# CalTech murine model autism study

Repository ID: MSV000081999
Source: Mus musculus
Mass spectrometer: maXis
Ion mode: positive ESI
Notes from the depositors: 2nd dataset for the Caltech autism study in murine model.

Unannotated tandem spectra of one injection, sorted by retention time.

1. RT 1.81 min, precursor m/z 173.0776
(84.9550 8%)
(87.0014 9%)
(127.0885 8%)
(128.9883 9%)
(131.0500 5%)
(131.9249 4%)
(149.0006 6%)
(149.9367 18%)
(150.0128 32%)
(162.0515 9%)
(173.0770 100%)

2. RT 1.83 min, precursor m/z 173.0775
(80.9905 4%)
(122.0237 7%)
(125.9655 6%)
(127.0047 5%)
(128.9767 5%)
(131.9272 4%)
(132.0034 11%)
(132.9407 5%)
(133.0068 6%)
(142.9560 6%)
(143.9932 8%)
(149.9336 3%)
(150.0134 13%)
(156.9821 6%)
(161.0436 5%)
(162.0058 6%)
(169.9945 8%)
(173.0788 100%)

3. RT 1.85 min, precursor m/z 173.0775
(84.9608 6%)
(113.9339 8%)
(131.9271 7%)
(132.0036 9%)
(138.0583 4%)
(139.0238 8%)
(149.9243 6%)
(149.9972 7%)
(150.0146 8%)
(154.0907 9%)
(155.9742 8%)
(156.9669 5%)
(167.9690 6%)
(173.0786 100%)

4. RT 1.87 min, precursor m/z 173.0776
(101.0724 6%)
(116.0010 5%)
(122.0189 9%)
(131.0310 7%)
(131.9649 6%)
(131.9968 9%)
(132.9282 10%)
(147.0026 4%)
(148.9965 13%)
(150.0174 21%)
(153.9575 6%)
(160.0056 8%)
(166.0488 7%)
(168.0214 8%)
(173.0778 100%)

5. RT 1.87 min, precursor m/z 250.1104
(85.0180 5%)
(88.0376 11%)
(89.0427 7%)
(114.0532 8%)
(132.0733 8%)
(133.0326 11%)
(156.1006 14%)
(157.1039 8%)
(162.0572 17%)
(166.9793 11%)
(184.9469 7%)
(188.0759 5%)
(199.0206 9%)
(204.0649 10%)
(204.1040 13%)
(214.9113 13%)
(224.0145 9%)
(225.9924 9%)
(246.8035 11%)
(250.1114 100%)

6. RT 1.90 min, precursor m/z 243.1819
(81.0619 9%)
(100.1128 9%)
(102.0862 6%)
(103.0960 8%)
(123.1183 5%)
(124.1170 13%)
(150.9678 4%)
(154.9451 5%)
(181.9873 7%)
(183.0141 4%)
(187.1523 8%)
(190.0738 6%)
(195.0143 4%)
(195.9645 4%)
(199.0329 7%)
(199.0469 8%)
(210.0399 5%)
(221.0134 7%)
(221.9787 5%)
(237.0598 5%)
(243.1847 100%)

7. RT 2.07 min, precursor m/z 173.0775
(109.1028 9%)
(111.0703 7%)
(115.0735 7%)
(143.9995 9%)
(145.0173 9%)
(149.9448 15%)
(150.0129 39%)
(155.0527 8%)
(161.0260 4%)
(166.9085 7%)
(167.9563 10%)
(173.0802 100%)

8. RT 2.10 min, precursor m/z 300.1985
(102.0906 9%)
(110.0582 2%)
(115.0379 2%)
(119.0570 2%)
(123.1159 14%)
(130.0775 2%)
(136.9738 2%)
(137.0333 2%)
(143.0901 2%)
(145.0505 5%)
(159.0647 3%)
(169.0926 2%)
(173.1053 2%)
(193.0901 2%)
(193.1107 3%)
(193.1384 56%)
(199.0043 3%)
(202.1074 12%)
(206.1450 4%)
(206.8915 3%)
(214.9286 2%)
(216.1228 14%)
(217.1254 6%)
(218.1250 2%)
(227.1399 2%)
(230.0181 2%)
(245.1453 2%)
(250.1527 2%)
(264.1650 3%)
(271.2478 2%)
(272.1493 3%)
(272.1684 4%)
(277.9987 2%)
(281.0261 2%)
(284.1924 2%)
(300.1988 100%)

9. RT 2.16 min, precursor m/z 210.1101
(100.9828 5%)
(119.0112 8%)
(131.0686 11%)
(142.9503 12%)
(154.8970 8%)
(162.0043 7%)
(171.0306 10%)
(178.1203 10%)
(186.9184 7%)
(187.0016 7%)
(188.0580 17%)
(197.0385 6%)
(210.1075 100%)

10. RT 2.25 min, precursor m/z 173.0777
(76.0400 8%)
(81.0693 7%)
(83.0486 4%)
(87.9688 4%)
(90.9014 4%)
(99.0792 9%)
(109.1042 6%)
(113.9349 4%)
(115.0373 6%)
(131.0288 6%)
(132.0042 17%)
(148.9748 5%)
(150.0100 16%)
(151.0208 6%)
(152.0605 5%)
(155.1054 4%)
(167.0309 3%)
(168.0199 4%)
(168.9832 6%)
(173.0774 100%)

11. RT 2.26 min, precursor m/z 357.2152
(81.0702 4%)
(95.0837 5%)
(102.0754 7%)
(102.0904 5%)
(123.1173 17%)
(128.1063 6%)
(140.1409 5%)
(143.0960 28%)
(145.0515 10%)
(166.9468 5%)
(176.0895 6%)
(184.1342 6%)
(202.1059 15%)
(207.1348 4%)
(216.1216 33%)
(219.0160 4%)
(235.1193 6%)
(239.0172 6%)
(242.1355 5%)
(245.1478 8%)
(250.1518 88%)
(251.1560 11%)
(255.9863 4%)
(257.1844 5%)
(262.0169 4%)
(263.1522 7%)
(264.0624 4%)
(277.1260 6%)
(296.9399 5%)
(305.8523 5%)
(320.0835 6%)
(321.0928 4%)
(325.1950 6%)
(328.9453 4%)
(355.2427 16%)
(357.2147 100%)

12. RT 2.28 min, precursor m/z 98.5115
(77.9971 14%)
(87.0056 37%)
(95.0110 44%)
(96.0075 100%)

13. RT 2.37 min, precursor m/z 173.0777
(100.0224 7%)
(121.0092 6%)
(127.1078 8%)
(131.0017 6%)
(131.0309 7%)
(131.9991 5%)
(143.9970 5%)
(149.9425 16%)
(149.9897 7%)
(150.0120 20%)
(167.9511 5%)
(173.0756 100%)

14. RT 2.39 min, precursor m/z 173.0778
(79.0193 2%)
(93.0689 4%)
(125.9643 3%)
(125.9844 4%)
(131.0247 5%)
(131.9289 3%)
(132.0022 5%)
(140.0339 5%)
(149.9620 3%)
(150.0136 16%)
(161.0336 6%)
(171.0309 5%)
(173.0775 100%)

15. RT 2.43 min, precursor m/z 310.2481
(97.0756 2%)
(102.0511 3%)
(109.0746 4%)
(126.1003 14%)
(130.0505 2%)
(133.0672 2%)
(135.0277 1%)
(138.1018 26%)
(160.9871 2%)
(162.0954 2%)
(169.0488 2%)
(180.1191 3%)
(193.1780 1%)
(198.1263 24%)
(199.1293 2%)
(208.0553 2%)
(210.9612 2%)
(220.7924 3%)
(226.8836 3%)
(229.0161 2%)
(229.1764 3%)
(237.1140 2%)
(253.0137 1%)
(256.0255 1%)
(256.0735 2%)
(257.9851 3%)
(268.1089 2%)
(270.2822 2%)
(275.0790 2%)
(278.9847 2%)
(285.0638 3%)
(290.8937 3%)
(291.0549 3%)
(301.0594 1%)
(308.2191 2%)
(310.2475 100%)

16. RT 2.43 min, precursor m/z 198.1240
(94.0614 11%)
(97.0557 8%)
(97.0720 5%)
(97.0983 5%)
(106.9888 6%)
(109.0728 6%)
(115.9583 4%)
(124.0458 8%)
(126.1043 14%)
(127.1094 6%)
(140.9635 13%)
(154.0344 8%)
(158.0093 10%)
(174.9694 17%)
(175.9799 6%)
(176.9819 7%)
(178.0764 9%)
(198.1239 100%)

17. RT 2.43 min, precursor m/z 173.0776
(87.0406 6%)
(87.0697 7%)
(98.9783 5%)
(131.9261 10%)
(132.0039 5%)
(140.0343 6%)
(143.9723 6%)
(149.9384 16%)
(149.9904 3%)
(150.0153 18%)
(151.9240 5%)
(155.1050 6%)
(155.8949 4%)
(173.0781 100%)

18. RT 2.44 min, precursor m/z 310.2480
(81.0576 4%)
(109.0754 3%)
(110.0590 5%)
(114.9192 4%)
(126.1035 3%)
(135.0824 4%)
(138.1046 34%)
(139.1060 9%)
(149.8176 5%)
(166.9276 5%)
(170.9947 5%)
(177.8068 6%)
(183.0359 4%)
(198.1246 15%)
(199.1246 5%)
(206.1993 6%)
(220.2788 3%)
(221.2636 3%)
(223.2351 4%)
(226.0071 3%)
(227.8796 7%)
(227.9189 3%)
(236.8844 5%)
(237.0267 6%)
(257.0608 3%)
(260.9548 5%)
(266.0143 5%)
(270.1659 4%)
(274.1056 6%)
(275.0020 4%)
(281.1771 3%)
(284.9138 4%)
(290.8971 5%)
(308.1815 3%)
(310.2497 100%)

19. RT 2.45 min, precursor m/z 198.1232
(109.0761 9%)
(115.9566 5%)
(124.9984 8%)
(126.1041 11%)
(138.1054 8%)
(138.9521 9%)
(155.9771 8%)
(156.9627 9%)
(168.9709 10%)
(174.9659 7%)
(174.9852 11%)
(176.9769 6%)
(184.0772 13%)
(188.9769 5%)
(193.9734 11%)
(198.1234 100%)

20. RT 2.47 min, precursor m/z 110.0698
(80.0582 24%)
(82.0135 16%)
(87.0040 100%)
(89.0112 13%)
(90.0071 12%)
(96.0093 84%)
(97.0311 15%)
(98.1291 7%)
(99.0130 68%)

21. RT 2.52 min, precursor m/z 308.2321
(84.0433 1%)
(95.0588 49%)
(96.0606 3%)
(102.0550 7%)
(103.0589 2%)
(117.0892 1%)
(136.0841 12%)
(153.0048 1%)
(155.0155 1%)
(157.0990 1%)
(160.0975 1%)
(169.0106 2%)
(171.0842 2%)
(176.9122 1%)
(184.9505 2%)
(196.1066 3%)
(214.1815 8%)
(215.1870 1%)
(221.1314 1%)
(228.0547 2%)
(228.2233 1%)
(235.1891 1%)
(242.8804 1%)
(249.2567 1%)
(250.0625 2%)
(251.0548 1%)
(255.7906 1%)
(272.1003 2%)
(273.9481 2%)
(274.0932 2%)
(281.0758 2%)
(285.0511 2%)
(296.1444 2%)
(298.6791 1%)
(301.7581 2%)
(308.2323 100%)

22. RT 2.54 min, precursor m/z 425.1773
(88.0217 2%)
(90.0508 2%)
(100.9225 3%)
(115.0580 3%)
(128.1609 2%)
(132.0110 29%)
(133.0094 5%)
(146.0281 14%)
(147.0478 3%)
(151.9843 4%)
(154.0017 3%)
(160.0573 8%)
(174.0228 2%)
(191.9623 2%)
(192.0322 66%)
(193.0347 2%)
(194.0583 2%)
(202.1774 4%)
(216.0280 2%)
(226.0267 3%)
(228.1903 2%)
(258.1531 2%)
(272.1829 9%)
(296.1196 2%)
(304.1591 17%)
(313.0511 11%)
(314.9466 3%)
(320.9008 2%)
(350.6966 4%)
(354.0668 2%)
(363.8474 2%)
(367.2525 3%)
(395.0362 2%)
(402.0213 3%)
(408.9765 3%)
(425.1766 100%)

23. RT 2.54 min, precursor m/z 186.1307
(77.0084 15%)
(82.0709 12%)
(97.9705 4%)
(107.0570 7%)
(117.9829 10%)
(119.9727 9%)
(127.0946 13%)
(142.0869 8%)
(144.1171 11%)
(145.9267 7%)
(156.0625 11%)
(159.9659 8%)
(161.0986 11%)
(163.0013 11%)
(163.1162 100%)
(163.9365 16%)
(175.9919 15%)
(180.1177 13%)
(181.1161 15%)
(186.1314 59%)

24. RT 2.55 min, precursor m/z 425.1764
(86.0059 2%)
(90.0532 3%)
(120.0104 3%)
(128.0159 4%)
(132.0108 35%)
(133.0173 3%)
(146.0271 10%)
(147.0278 3%)
(153.9530 3%)
(153.9936 3%)
(160.0614 3%)
(163.0050 3%)
(165.9998 5%)
(192.0328 46%)
(193.0356 8%)
(216.9359 4%)
(223.0036 2%)
(226.0215 4%)
(244.9097 2%)
(258.1529 2%)
(273.0175 3%)
(279.0557 2%)
(304.1563 28%)
(305.1648 3%)
(306.1664 6%)
(313.0485 19%)
(319.9014 4%)
(333.9752 3%)
(338.1571 2%)
(355.1923 3%)
(357.2386 3%)
(360.8554 3%)
(410.2330 3%)
(413.9751 2%)
(423.1263 4%)
(425.1752 100%)

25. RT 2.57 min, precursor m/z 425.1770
(120.0115 5%)
(132.0095 36%)
(136.9721 6%)
(146.0259 16%)
(146.0473 5%)
(153.9965 7%)
(160.0555 8%)
(162.0251 4%)
(192.0308 42%)
(193.0277 7%)
(194.0490 11%)
(197.9820 5%)
(203.1289 5%)
(224.9195 5%)
(253.0386 5%)
(258.1764 6%)
(263.0703 4%)
(282.9951 6%)
(283.1230 5%)
(290.9004 4%)
(291.2062 7%)
(294.9181 7%)
(300.0513 4%)
(304.1595 28%)
(313.0443 11%)
(317.9505 7%)
(321.2161 5%)
(322.9159 5%)
(348.3717 4%)
(348.9681 8%)
(357.0019 6%)
(359.3885 7%)
(374.1382 8%)
(396.9084 6%)
(418.9849 4%)
(425.1765 100%)

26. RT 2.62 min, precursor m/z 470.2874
(88.0398 4%)
(116.9148 3%)
(136.0093 4%)
(139.0858 3%)
(142.0867 25%)
(143.0880 4%)
(183.0450 3%)
(184.0028 4%)
(201.0863 9%)
(202.0954 4%)
(229.1048 4%)
(254.1724 8%)
(254.2108 95%)
(255.2129 15%)
(256.2159 4%)
(287.9048 3%)
(305.9167 3%)
(309.0310 3%)
(336.9427 3%)
(337.0130 3%)
(338.2108 3%)
(339.2252 4%)
(343.9825 3%)
(354.9282 5%)
(367.1451 3%)
(382.0122 3%)
(389.1867 3%)
(393.8671 3%)
(414.8378 3%)
(430.0627 4%)
(440.8399 3%)
(449.1325 3%)
(455.0039 3%)
(465.0299 3%)
(466.8333 3%)
(470.2874 100%)

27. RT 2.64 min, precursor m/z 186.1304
(75.0250 10%)
(89.0420 7%)
(90.9415 11%)
(97.0466 7%)
(121.0309 8%)
(125.9852 13%)
(127.0916 33%)
(131.9664 16%)
(146.1121 8%)
(153.9558 10%)
(162.0055 5%)
(162.0306 16%)
(163.1158 100%)
(163.9454 11%)
(164.1192 36%)
(179.9560 13%)
(181.1259 31%)
(181.9447 9%)
(186.1340 55%)

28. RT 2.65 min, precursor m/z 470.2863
(142.0841 48%)
(143.0895 6%)
(155.0172 5%)
(162.0987 6%)
(164.9883 4%)
(209.0171 4%)
(211.9741 5%)
(229.0373 6%)
(229.1214 10%)
(234.9101 6%)
(236.1151 3%)
(254.2110 100%)
(255.2072 11%)
(283.1595 5%)
(298.1407 3%)
(311.2231 6%)
(330.0358 5%)
(340.2265 6%)
(341.9825 5%)
(359.1176 7%)
(363.0415 7%)
(366.9213 5%)
(369.0433 4%)
(375.1673 5%)
(375.1945 4%)
(378.4676 4%)
(388.1826 5%)
(400.8791 5%)
(408.0819 3%)
(410.0210 7%)
(410.1797 6%)
(412.2293 7%)
(442.9872 5%)
(444.0249 4%)
(448.5246 6%)
(470.2836 93%)

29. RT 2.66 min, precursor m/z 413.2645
(142.0862 27%)
(143.0883 2%)
(144.0644 5%)
(241.1181 5%)
(254.2108 76%)
(255.2134 11%)
(256.2136 2%)
(413.2640 100%)

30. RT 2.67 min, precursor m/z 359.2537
(110.0680 7%)
(112.0744 26%)
(114.0538 14%)
(125.0730 20%)
(130.9984 7%)
(152.0560 9%)
(171.0824 11%)
(175.0713 10%)
(187.1076 20%)
(207.1013 7%)
(212.9969 9%)
(213.0820 4%)
(214.1612 12%)
(223.0485 6%)
(231.0982 7%)
(241.0142 12%)
(247.0945 16%)
(247.1301 19%)
(248.0477 10%)
(248.1277 10%)
(261.1116 7%)
(280.9799 6%)
(282.9912 7%)
(296.2122 4%)
(298.1790 10%)
(310.9244 6%)
(311.0205 9%)
(317.2359 7%)
(332.9080 7%)
(343.1831 15%)
(343.2251 16%)
(359.2530 100%)

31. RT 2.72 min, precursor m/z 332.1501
(84.0429 3%)
(100.0367 4%)
(114.0540 3%)
(121.0136 4%)
(130.0479 6%)
(131.0010 7%)
(142.0518 12%)
(143.0511 3%)
(144.0686 4%)
(156.0687 6%)
(157.0685 3%)
(158.0835 3%)
(158.1295 4%)
(160.0031 30%)
(160.0606 7%)
(162.1141 4%)
(167.0948 4%)
(170.9849 3%)
(171.0094 3%)
(173.0891 3%)
(178.0095 3%)
(184.0598 23%)
(185.0627 5%)
(200.9872 3%)
(202.0136 3%)
(202.0671 3%)
(220.0241 27%)
(220.0870 7%)
(221.1199 3%)
(230.0426 3%)
(269.0349 4%)
(282.8840 4%)
(286.2100 6%)
(290.9826 3%)
(330.2708 4%)
(332.1507 100%)

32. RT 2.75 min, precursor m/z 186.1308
(75.0275 25%)
(84.9605 11%)
(97.9912 9%)
(107.0493 8%)
(114.9683 8%)
(116.9692 16%)
(125.9806 5%)
(128.0710 12%)
(140.1059 7%)
(142.0816 11%)
(149.0601 8%)
(153.9571 8%)
(163.0363 9%)
(163.1132 94%)
(168.9220 15%)
(169.0229 9%)
(171.9039 9%)
(172.9975 13%)
(173.9851 12%)
(174.0613 13%)
(176.0211 11%)
(181.0325 8%)
(181.1246 55%)
(181.9755 8%)
(182.1269 14%)
(186.1318 100%)

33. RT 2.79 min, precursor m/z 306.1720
(95.0519 8%)
(104.9990 43%)
(111.1217 10%)
(113.1309 28%)
(130.0332 11%)
(131.0120 7%)
(131.0798 9%)
(132.0636 6%)
(137.0089 5%)
(137.0909 9%)
(139.0234 7%)
(143.9996 8%)
(146.0781 5%)
(148.0488 8%)
(153.0047 7%)
(158.0237 9%)
(161.0583 11%)
(177.0215 25%)
(185.1168 6%)
(192.0862 12%)
(194.0493 32%)
(217.0988 17%)
(217.1272 14%)
(219.1339 12%)
(223.0325 5%)
(235.1211 8%)
(235.9911 6%)
(244.0249 7%)
(252.1671 6%)
(255.0845 7%)
(260.9604 6%)
(263.1239 7%)
(284.1983 9%)
(289.1441 12%)
(304.2181 41%)
(306.1723 100%)

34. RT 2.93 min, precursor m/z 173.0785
(104.0100 5%)
(131.0303 9%)
(131.9304 6%)
(131.9483 5%)
(148.9915 5%)
(149.9319 7%)
(149.9665 5%)
(150.0130 16%)
(151.0767 5%)
(156.9597 5%)
(166.0012 5%)
(167.9488 10%)
(168.0295 5%)
(173.0777 100%)

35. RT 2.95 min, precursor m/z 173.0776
(84.9478 3%)
(95.0775 8%)
(99.0021 4%)
(118.9099 4%)
(121.0982 6%)
(122.0160 13%)
(132.0012 12%)
(136.0863 8%)
(143.9541 5%)
(148.0157 6%)
(149.9379 17%)
(150.0090 15%)
(154.9959 5%)
(161.0373 10%)
(167.9499 4%)
(168.0247 6%)
(173.0794 100%)

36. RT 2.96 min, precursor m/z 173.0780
(84.9589 3%)
(124.0328 5%)
(131.9320 4%)
(132.0007 4%)
(140.0350 7%)
(149.9467 11%)
(150.0113 24%)
(173.0780 100%)

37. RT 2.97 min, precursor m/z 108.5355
(86.0058 100%)
(87.0008 65%)
(96.0075 40%)
(105.0298 38%)

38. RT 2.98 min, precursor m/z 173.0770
(84.9578 6%)
(133.0698 4%)
(146.9802 4%)
(149.9339 17%)
(149.9727 13%)
(150.0125 21%)
(150.0743 3%)
(151.9306 6%)
(173.0779 100%)

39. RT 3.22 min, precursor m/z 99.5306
(77.9989 34%)
(87.0007 35%)
(92.9454 12%)
(96.0082 100%)
(97.0094 51%)
(97.0283 14%)

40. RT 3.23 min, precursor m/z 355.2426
(99.0583 37%)
(99.9865 47%)
(123.1160 49%)
(132.9847 37%)
(135.9819 35%)
(138.0551 51%)
(159.0035 32%)
(171.0795 37%)
(171.9458 23%)
(183.9428 51%)
(188.9574 42%)
(198.9886 19%)
(201.1247 33%)
(201.9070 30%)
(206.0362 63%)
(223.0484 32%)
(226.0355 39%)
(239.0036 37%)
(247.2437 60%)
(249.7922 35%)
(250.9376 39%)
(308.8770 21%)
(328.9387 28%)
(331.2622 30%)
(331.2964 100%)
(332.0853 23%)
(332.9597 28%)
(335.0316 58%)
(337.1846 39%)
(337.2261 37%)
(338.0375 37%)
(339.2203 44%)
(351.7979 19%)
(353.2221 32%)
